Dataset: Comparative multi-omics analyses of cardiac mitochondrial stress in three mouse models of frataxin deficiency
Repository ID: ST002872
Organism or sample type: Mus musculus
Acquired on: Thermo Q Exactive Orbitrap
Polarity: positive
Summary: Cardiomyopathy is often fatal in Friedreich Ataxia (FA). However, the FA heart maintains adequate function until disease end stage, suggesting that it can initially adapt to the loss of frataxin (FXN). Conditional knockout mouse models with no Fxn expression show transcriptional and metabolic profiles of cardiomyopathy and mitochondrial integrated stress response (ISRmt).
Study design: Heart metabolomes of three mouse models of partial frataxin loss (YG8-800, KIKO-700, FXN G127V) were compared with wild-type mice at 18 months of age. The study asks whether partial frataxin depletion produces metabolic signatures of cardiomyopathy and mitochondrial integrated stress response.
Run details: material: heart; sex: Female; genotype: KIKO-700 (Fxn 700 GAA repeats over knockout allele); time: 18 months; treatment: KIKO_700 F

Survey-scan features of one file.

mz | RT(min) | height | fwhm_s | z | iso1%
184.073 | 9.86 | 1.8e5 | 11 | - | -
86.060 | 9.86 | 1.5e5 | 6 | - | -
128.070 | 9.86 | 1.4e5 | 90 | - | -
150.055 | 9.86 | 1.4e5 | 15 | - | -
417.200 | 9.86 | 1.0e5 | 17 | - | -
740.862 | 9.86 | 5.8e4 | 5 | - | -
864.449 | 9.88 | 1.6e5 | 10 | - | -
929.482 | 9.88 | 1.2e5 | 6 | - | -
259.107 | 9.88 | 6.1e4 | 12 | - | -
782.385 | 9.88 | 4.8e4 | 7 | - | -
255.094 | 9.90 | 3.5e5 | 21 | - | -
137.071 | 9.90 | 1.9e5 | 49 | - | -
919.495 | 9.92 | 2.9e5 | 12 | - | -
984.529 | 9.92 | 2.5e5 | 12 | - | -
263.165 | 9.92 | 2.4e5 | 16 | - | -
170.033 | 9.92 | 2.4e5 | 32 | - | -
995.018 | 9.92 | 1.3e5 | 10 | - | -
658.359 | 9.92 | 6.3e4 | 5 | - | -
137.065 | 9.94 | 1.8e5 | 46 | - | -
798.413 | 9.94 | 1.8e5 | 19 | - | -
853.959 | 9.94 | 1.5e5 | 10 | - | -
177.075 | 9.94 | 1.5e5 | 29 | - | -
547.268 | 9.96 | 2.5e5 | 26 | - | -
721.890 | 9.96 | 1.2e5 | 11 | - | -
72.927 | 9.96 | 3.6e4 | 16 | - | -
132.446 | 9.98 | 2.3e5 | 22 | - | -
90.091 | 9.98 | 1.5e5 | 10 | - | -
114.055 | 9.98 | 1.3e5 | 5 | - | -
740.862 | 9.98 | 5.2e4 | 11 | - | -
918.995 | 10.00 | 2.9e5 | 16 | - | -
230.045 | 10.00 | 2.1e5 | 21 | - | -
578.416 | 10.00 | 1.5e5 | 13 | - | -
87.055 | 10.00 | 7.4e4 | 18 | - | -
787.926 | 10.02 | 3.1e5 | 7 | - | -
984.029 | 10.02 | 2.9e5 | 14 | 1 | 71
126.055 | 10.02 | 2.4e5 | 84 | - | -
245.136 | 10.02 | 1.8e5 | 17 | - | -
214.067 | 10.02 | 1.4e5 | 6 | - | -
201.117 | 10.02 | 7.7e4 | 13 | - | -
82.048 | 10.02 | 7.6e4 | 28 | - | -
